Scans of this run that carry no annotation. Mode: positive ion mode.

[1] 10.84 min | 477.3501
475.279/100
474.814/59
474.364/71
474.310/66
434.325/62
405.177/70
311.296/59
246.109/62
197.000/62
158.962/70

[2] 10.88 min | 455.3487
453.283/51
453.210/57
452.803/57
452.236/50
329.168/55
246.861/52
244.908/51
217.108/48
175.017/100
129.149/51

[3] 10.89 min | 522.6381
503.298/41
456.313/46
455.310/100
442.301/57
441.299/44
386.200/47
385.176/48
320.861/58
252.871/58
184.888/59

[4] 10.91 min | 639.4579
637.355/84
592.300/62
570.326/62
436.946/62
430.910/80
359.200/62
300.966/80
283.258/100
265.972/62
262.862/67

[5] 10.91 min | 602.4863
600.420/44
378.189/54
362.930/25
266.960/28
226.949/52
225.074/100
207.064/33
179.069/37
173.076/29
158.965/29

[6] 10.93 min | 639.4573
637.456/46
570.314/85
569.302/50
568.307/43
311.295/80
283.258/57
235.162/45
226.951/100
220.142/42
158.965/68

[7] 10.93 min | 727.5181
725.149/39
685.438/100
658.371/56
641.774/50
592.837/61
320.861/45
294.936/63
265.961/55
252.877/69
226.952/96

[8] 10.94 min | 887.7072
471.288/10
457.363/10
456.316/64
455.313/100
430.912/8
362.916/8
316.154/7
315.155/9
226.951/12
111.972/7

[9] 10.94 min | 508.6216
496.264/36
443.308/34
442.289/64
441.299/100
333.178/36
321.170/40
306.894/38
197.232/36
158.027/44
110.035/45

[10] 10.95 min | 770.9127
767.464/26
635.864/26
634.879/41
566.889/53
499.897/28
498.905/51
430.914/82
362.930/74
226.951/100
158.963/51

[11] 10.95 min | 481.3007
479.252/20
443.301/16
442.299/35
441.297/100
412.411/15
293.166/15
275.161/15
216.933/16
210.119/15
142.170/16

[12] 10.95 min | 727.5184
725.611/60
725.395/79
724.526/61
685.438/100
657.369/81
603.370/65
521.929/64
455.309/82
335.226/64
294.934/77

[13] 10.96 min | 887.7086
885.690/7
615.021/8
456.315/42
455.312/100
442.873/7
441.300/10
362.927/13
329.140/7
226.951/6
226.848/7

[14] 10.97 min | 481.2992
478.790/22
442.300/52
441.298/100
368.691/14
343.888/12
327.201/12
276.152/12
223.173/16
184.889/12
129.993/16

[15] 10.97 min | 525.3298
523.598/40
522.593/100
456.314/19
455.308/29
426.193/13
388.848/22
336.178/14
320.874/28
265.963/14
184.889/16

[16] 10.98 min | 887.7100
883.705/6
457.321/8
456.318/23
455.312/100
362.930/10
352.148/6
315.150/7
243.947/10
226.951/11
158.962/7

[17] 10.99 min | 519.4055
517.372/94
516.403/39
503.326/34
503.291/37
477.300/38
455.312/100
441.292/44
407.238/68
226.954/35
216.923/40

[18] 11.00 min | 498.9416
497.252/9
496.323/14
456.312/24
455.399/8
455.310/44
362.930/18
255.123/22
226.950/100
181.049/11
158.968/12

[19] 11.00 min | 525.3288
523.603/77
523.361/18
523.293/28
522.599/100
455.316/62
395.419/15
388.855/22
313.309/13
256.972/16
252.874/25

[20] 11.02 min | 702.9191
701.401/17
700.475/52
528.329/17
498.900/29
430.914/100
416.209/16
362.925/24
320.139/16
226.954/74
158.964/23

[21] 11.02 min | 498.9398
497.238/14
456.314/21
455.311/89
362.927/35
316.179/10
294.935/11
226.951/100
182.058/11
179.130/11
158.961/37

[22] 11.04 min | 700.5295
697.453/19
640.452/20
588.351/15
528.332/17
498.900/30
430.913/50
302.140/25
274.137/18
226.951/100
158.964/29

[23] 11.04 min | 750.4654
747.841/6
712.384/23
711.380/46
710.384/45
709.379/100
693.342/5
653.317/6
610.917/5
447.911/6
226.953/5

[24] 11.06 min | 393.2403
391.251/58
390.261/58
388.135/58
353.172/59
226.948/84
175.956/55
160.970/55
158.961/100
149.021/64
103.969/69

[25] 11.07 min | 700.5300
698.504/28
634.877/23
588.353/26
528.332/28
498.896/33
430.914/61
362.926/53
320.149/27
226.950/100
158.963/72

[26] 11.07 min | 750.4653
748.476/4
747.840/4
746.848/10
712.379/21
711.380/34
710.386/35
709.379/100
693.350/6
653.311/4
315.242/4

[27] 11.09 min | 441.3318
439.504/44
439.288/5
439.241/5
438.774/5
438.502/100
438.239/9
371.176/7
315.153/4
239.923/4
226.956/6

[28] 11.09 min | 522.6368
520.370/32
520.325/45
519.368/47
456.850/43
456.310/26
455.312/100
441.294/29
396.420/29
226.955/43
184.891/36

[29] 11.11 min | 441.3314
439.507/100
439.275/8
438.779/9
438.504/89
438.236/11
437.150/8
395.323/7
273.056/8
226.956/10
189.077/8

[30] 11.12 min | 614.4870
611.417/27
584.404/34
503.316/29
502.308/100
390.186/29
335.205/24
243.940/26
187.063/23
184.973/24
107.966/23

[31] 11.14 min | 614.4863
612.413/32
611.926/54
503.315/58
502.316/100
482.779/27
390.228/36
347.184/27
317.075/27
227.960/27
227.199/28

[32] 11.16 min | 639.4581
637.525/55
637.412/36
569.315/43
364.952/39
362.923/31
283.256/100
272.202/41
265.961/49
232.983/36
226.953/51

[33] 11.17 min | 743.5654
741.465/41
741.429/55
631.380/40
469.926/61
363.024/39
329.184/42
270.972/57
226.950/100
219.098/41
158.964/59

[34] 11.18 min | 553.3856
551.832/7
551.625/6
551.355/28
550.628/11
499.279/12
498.283/30
497.280/100
441.215/8
265.960/4
200.097/4

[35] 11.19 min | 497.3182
495.560/17
494.563/31
456.321/11
455.313/43
430.913/12
384.213/11
362.923/17
294.943/13
226.951/100
158.965/14

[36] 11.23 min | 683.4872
621.404/68
613.346/100
562.313/62
434.288/55
413.329/53
343.216/49
282.317/48
226.952/73
162.012/47
150.127/47

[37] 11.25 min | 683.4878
681.415/75
617.388/58
449.920/50
430.915/100
362.926/50
285.849/55
256.972/52
226.954/96
209.137/58
135.099/50

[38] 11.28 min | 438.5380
436.291/68
371.157/100
369.097/63
357.272/70
315.119/72
301.174/76
300.969/65
242.287/63
188.992/72
172.119/68

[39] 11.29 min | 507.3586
505.537/52
505.350/52
505.287/51
504.345/45
504.291/47
470.335/50
469.331/45
441.298/100
437.237/77
371.169/53

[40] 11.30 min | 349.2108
347.268/24
347.215/24
347.161/100
346.202/33
291.143/23
251.161/34
218.177/27
214.959/25
133.085/25
91.085/28

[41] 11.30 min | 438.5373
436.335/77
399.207/81
397.467/91
373.107/79
350.693/91
325.012/85
242.282/83
183.212/83
135.006/100
50.978/91

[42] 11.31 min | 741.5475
738.508/53
536.879/28
470.928/28
430.908/53
429.074/29
342.786/33
267.168/30
265.961/67
226.952/100
158.959/53

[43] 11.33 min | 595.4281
593.321/60
592.324/44
525.280/100
509.274/66
460.889/51
362.924/47
294.932/41
282.317/65
226.956/64
174.084/43

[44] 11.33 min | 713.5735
711.429/91
544.825/34
469.348/38
451.521/38
388.868/36
257.093/35
243.937/38
226.951/100
209.033/33
158.961/52

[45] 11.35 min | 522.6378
520.471/63
519.468/63
503.319/100
455.318/99
416.288/62
371.083/77
322.841/60
252.877/69
226.961/60
184.888/87

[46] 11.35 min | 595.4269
593.435/39
592.391/74
526.285/81
525.290/100
388.861/47
362.925/74
283.107/43
233.864/37
226.953/92
158.963/89

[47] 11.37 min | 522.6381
519.557/72
455.317/82
453.193/72
442.293/70
371.206/53
337.881/51
270.315/98
190.904/52
184.894/100
142.066/57

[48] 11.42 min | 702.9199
701.393/30
699.472/20
698.991/20
566.885/21
498.901/36
430.910/77
376.173/15
362.923/21
226.951/100
158.961/39

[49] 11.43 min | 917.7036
914.661/47
777.165/46
651.871/47
583.278/46
504.925/46
430.920/49
362.919/49
242.848/43
226.950/100
219.101/44

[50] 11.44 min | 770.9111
634.864/13
566.885/20
498.901/46
430.915/52
383.187/14
362.930/22
227.956/18
226.951/100
158.966/33
109.106/14

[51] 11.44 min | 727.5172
685.420/61
657.359/62
556.854/93
456.869/60
362.929/58
321.884/66
320.865/81
282.826/63
252.876/100
226.949/64

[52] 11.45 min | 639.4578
570.319/49
569.379/34
569.313/32
431.921/48
430.921/45
404.913/34
311.293/100
283.266/58
243.941/33
226.942/41

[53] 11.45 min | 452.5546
419.262/45
414.192/62
413.262/100
371.238/49
315.167/45
282.946/45
250.943/51
161.018/44
155.104/51
120.985/47

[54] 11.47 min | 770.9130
703.501/12
702.867/30
634.867/26
566.884/18
498.899/73
474.966/12
430.914/29
362.929/30
226.951/100
158.965/32

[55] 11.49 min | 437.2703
434.290/100
392.961/51
371.172/51
312.203/54
265.132/59
262.176/53
252.865/54
184.886/86
149.016/59
123.945/52

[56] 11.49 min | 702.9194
699.485/16
698.989/22
591.376/16
566.889/23
498.899/22
479.259/14
430.914/76
362.921/30
226.951/100
158.962/43

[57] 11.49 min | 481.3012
442.296/41
441.298/100
437.424/25
417.024/25
369.812/27
346.973/25
278.100/26
245.117/29
244.133/27
130.156/26

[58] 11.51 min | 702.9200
700.985/15
699.489/22
698.989/15
591.385/21
566.889/40
498.904/15
430.912/100
362.927/31
226.952/99
158.965/29

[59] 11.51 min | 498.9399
495.770/6
463.278/6
457.113/6
456.319/11
455.376/8
455.313/10
362.924/14
227.957/6
226.953/100
158.964/15

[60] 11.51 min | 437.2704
435.223/82
435.151/48
434.314/48
434.280/74
371.156/74
369.158/38
320.879/54
232.985/100
173.135/41
139.939/39

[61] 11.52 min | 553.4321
551.621/22
551.356/100
550.629/46
493.565/11
470.225/11
313.178/36
254.288/11
226.949/19
224.016/14
123.098/11

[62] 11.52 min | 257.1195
255.153/100
255.135/46
255.079/83
242.142/64
225.113/49
211.128/58

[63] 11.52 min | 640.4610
638.615/78
636.461/77
605.392/75
570.311/73
569.318/80
459.912/62
362.918/62
265.962/75
226.954/68
108.080/100

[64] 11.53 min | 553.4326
551.625/21
551.356/100
550.624/43
520.099/10
485.384/9
347.180/11
314.184/9
313.180/40
265.961/11
172.073/10

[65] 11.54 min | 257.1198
255.154/70
239.145/78
239.122/70
232.054/68
211.148/76
173.114/100
120.985/59

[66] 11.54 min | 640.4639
638.604/55
638.552/44
575.814/43
572.991/44
569.313/48
311.293/100
283.261/66
226.947/85
122.097/42
108.081/44

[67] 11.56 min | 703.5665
701.597/24
701.384/40
699.487/24
592.387/31
591.384/40
430.912/100
362.923/27
294.934/24
226.951/72
158.964/58

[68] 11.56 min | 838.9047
771.487/14
702.859/26
567.879/13
566.886/53
498.901/18
430.915/22
362.921/14
337.946/13
226.951/100
158.961/24

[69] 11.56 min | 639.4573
637.381/70
636.451/89
607.390/69
570.332/66
284.270/100
283.256/88
215.096/66
161.091/62
158.970/60
129.983/63

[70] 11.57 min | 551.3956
549.345/66
548.584/57
518.859/70
482.537/57
481.262/66
464.518/77
430.913/59
401.930/60
226.949/100
158.963/82

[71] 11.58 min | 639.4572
637.451/36
636.455/100
570.328/36
555.158/37
425.199/37
395.901/38
294.938/36
261.126/60
226.952/47
108.083/40

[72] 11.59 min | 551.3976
549.321/56
548.399/44
519.327/44
492.555/44
481.254/100
465.522/62
442.308/78
254.283/42
243.941/45
226.950/55

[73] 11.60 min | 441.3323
439.504/51
439.352/41
439.281/41
439.244/52
438.505/100
438.240/51
373.155/42
315.155/43
247.134/38
155.074/36

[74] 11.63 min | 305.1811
303.211/35
303.174/78
303.137/100
303.109/80
263.111/45
255.090/49
248.093/35
216.174/53
211.009/45
90.975/36

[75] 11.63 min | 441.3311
439.510/59
439.243/44
438.790/46
438.500/36
438.236/100
369.246/33
275.108/32
239.042/27
200.962/40
116.052/27

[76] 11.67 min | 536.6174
534.543/32
533.359/25
494.526/30
473.114/27
467.213/24
404.914/40
401.940/24
284.296/42
265.961/100
226.952/28

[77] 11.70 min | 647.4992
645.370/36
625.649/33
535.320/66
459.327/42
379.919/46
362.921/36
318.194/36
226.952/100
211.061/50
124.011/32

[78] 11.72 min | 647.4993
536.330/62
535.325/98
475.298/100
447.900/53
430.910/44
424.197/68
423.198/88
226.951/51
211.057/54
185.897/47

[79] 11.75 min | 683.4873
681.411/100
680.400/73
613.337/74
423.187/76
362.933/67
239.131/67
226.951/83
216.924/81
158.965/77
150.129/96

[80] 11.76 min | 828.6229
826.727/73
826.684/57
525.545/54
441.287/51
430.916/96
389.839/51
334.155/67
226.947/100
204.088/52
195.103/64

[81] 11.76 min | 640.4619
570.309/84
507.164/58
496.329/55
428.217/54
365.173/58
304.974/71
253.070/79
226.948/100
185.094/62
129.986/83

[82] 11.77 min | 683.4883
681.459/26
680.592/31
679.903/24
477.215/24
430.912/31
405.842/32
265.966/33
252.876/24
226.950/100
158.963/50

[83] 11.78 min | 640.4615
638.679/59
638.611/65
572.309/61
569.310/100
283.267/70
265.957/62
226.953/80
207.068/56
199.104/48
158.968/50

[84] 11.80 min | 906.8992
904.568/22
903.559/20
838.842/17
770.856/24
634.877/26
498.894/14
464.888/13
430.911/25
362.924/40
226.951/100

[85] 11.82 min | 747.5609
744.831/68
744.550/50
688.485/62
687.480/64
666.528/44
635.373/97
252.091/47
251.092/100
233.080/45
226.951/62

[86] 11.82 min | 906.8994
904.571/14
903.569/16
770.841/23
702.859/15
634.874/17
566.889/15
498.905/16
430.911/17
226.950/100
158.962/21

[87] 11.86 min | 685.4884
683.434/100
670.705/6
421.243/6
362.930/8
319.301/6
294.944/7
272.195/7
162.994/6
158.963/6
150.127/12

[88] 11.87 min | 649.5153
647.455/100
646.508/19
589.441/33
589.428/22
535.328/33
447.908/21
362.919/22
226.950/23
213.074/46
195.068/22

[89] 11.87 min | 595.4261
593.384/36
592.447/41
525.291/100
428.321/24
282.311/39
254.282/25
226.956/44
226.247/26
199.124/26
120.987/27

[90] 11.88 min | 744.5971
742.518/39
688.485/37
632.414/29
401.935/32
269.099/44
265.961/33
251.090/100
233.082/80
226.949/48
158.965/28

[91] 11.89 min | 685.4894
683.438/100
593.634/6
496.271/9
468.350/6
397.233/6
387.830/7
386.725/7
226.947/13
158.961/7
150.126/6

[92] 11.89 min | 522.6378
520.561/100
519.568/60
485.797/45
455.320/58
398.146/46
368.126/47
321.966/49
271.320/88
270.312/82
226.948/43

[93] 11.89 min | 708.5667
665.458/27
664.455/44
663.457/72
607.394/23
552.331/23
551.327/34
496.265/69
495.265/100
439.203/28
226.950/23

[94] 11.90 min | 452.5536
423.236/63
415.274/64
398.368/68
396.226/64
371.170/100
367.176/59
367.131/74
271.145/69
226.952/64
153.098/91

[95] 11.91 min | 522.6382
520.564/58
519.551/67
485.783/78
455.312/66
270.315/76
268.298/79
252.873/60
214.076/58
213.008/60
129.988/100

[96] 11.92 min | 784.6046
515.894/15
461.018/11
430.920/15
323.987/12
226.955/31
158.961/22
125.105/17
123.096/33
122.095/100
107.071/17

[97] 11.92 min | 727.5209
725.411/2
688.448/4
687.444/10
686.436/64
685.435/100
252.877/2
250.137/2
226.951/3
158.963/3
119.086/2

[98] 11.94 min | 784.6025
515.896/9
476.203/5
362.927/6
272.981/5
243.942/7
226.952/27
158.963/15
137.905/5
123.098/16
122.096/100

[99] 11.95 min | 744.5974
742.518/73
687.476/60
684.518/43
430.906/47
294.937/41
269.105/96
265.964/46
251.091/99
233.082/75
226.949/100

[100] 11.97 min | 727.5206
725.421/2
688.445/3
687.442/21
686.438/44
685.433/100
657.367/2
592.802/3
430.910/3
369.050/2
255.125/2

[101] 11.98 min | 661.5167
550.338/66
549.340/100
489.331/38
437.219/41
362.926/57
311.293/35
226.950/40
226.075/48
225.076/56
122.096/47

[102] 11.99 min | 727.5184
725.441/7
687.444/17
686.439/44
685.435/100
661.461/10
362.926/8
320.878/6
251.098/6
216.915/6
173.166/5

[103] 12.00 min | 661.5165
550.335/41
549.339/100
495.264/21
489.318/38
437.214/61
419.204/25
378.193/20
226.950/30
225.075/64
158.958/29

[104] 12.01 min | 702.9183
634.883/18
567.883/13
498.907/28
495.272/20
431.918/17
430.915/89
362.927/24
265.965/14
226.951/100
158.964/71

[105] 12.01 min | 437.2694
435.309/52
435.226/58
434.289/55
396.488/55
374.269/49
252.880/100
247.144/54
174.024/49
158.969/59
149.026/49

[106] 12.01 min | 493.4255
491.254/80
490.319/52
455.311/85
453.469/56
382.273/79
375.363/55
270.284/53
269.134/100
238.136/52
184.113/66

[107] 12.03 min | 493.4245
491.297/100
491.181/72
471.793/68
456.324/67
455.314/88
346.036/72
230.928/82
226.948/65
173.122/69
160.971/75

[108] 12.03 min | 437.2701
434.283/50
374.265/41
320.861/40
300.964/95
283.309/39
252.868/43
243.944/37
184.897/100
136.033/44
135.002/44

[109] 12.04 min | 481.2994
478.356/21
441.298/100
422.443/21
350.985/20
327.875/18
290.363/18
256.259/22
226.947/27
209.035/18
133.083/19

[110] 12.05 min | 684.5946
613.341/49
495.286/42
493.574/46
447.905/61
362.926/44
297.291/44
226.952/100
225.074/44
150.127/54
133.108/49

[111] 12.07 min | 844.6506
842.685/19
842.576/100
783.555/19
670.433/16
364.169/17
347.169/22
346.163/23
254.150/15
226.955/26
158.968/17

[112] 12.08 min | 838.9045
702.859/30
634.867/25
566.887/20
469.933/16
430.912/20
346.162/26
328.155/14
294.936/16
226.950/100
158.964/35

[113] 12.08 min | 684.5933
681.722/62
681.422/79
468.336/76
467.335/59
362.921/58
355.208/92
311.293/64
226.950/73
225.070/100
150.121/82

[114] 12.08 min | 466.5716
464.348/39
464.288/39
463.780/100
448.292/43
425.027/39
377.207/38
265.961/93
242.299/48
226.950/65
166.091/45

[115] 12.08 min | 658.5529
602.450/29
601.444/53
546.375/29
490.319/29
489.320/59
377.191/42
225.076/100
207.064/49
179.070/25
161.058/27

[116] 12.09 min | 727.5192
686.436/60
685.432/100
662.468/22
661.539/16
661.464/87
601.443/29
592.823/19
489.315/18
226.949/28
225.077/18

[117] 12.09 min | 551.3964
549.336/93
548.345/56
482.263/71
481.265/61
464.517/83
256.261/64
226.950/55
215.093/100
171.057/61
166.101/68

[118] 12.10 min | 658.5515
602.451/20
601.441/52
549.340/25
546.375/25
489.319/50
226.079/21
225.075/100
207.066/26
189.056/18
179.070/17

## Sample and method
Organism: Cyanobacteria
Instrument: maXis
Preparation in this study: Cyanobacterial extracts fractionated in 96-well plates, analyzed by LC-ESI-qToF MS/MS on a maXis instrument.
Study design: A library of chromatographic fractions from cyanobacteria collections was profiled by LC-MS/MS for molecular networking and natural product discovery. Runs are plate-well fractions plus DMSO and solvent blanks; no treatment comparison is designed.
Method: LC-ESI-qToF MS/MS, maXis
Dataset: Cyanobacteria
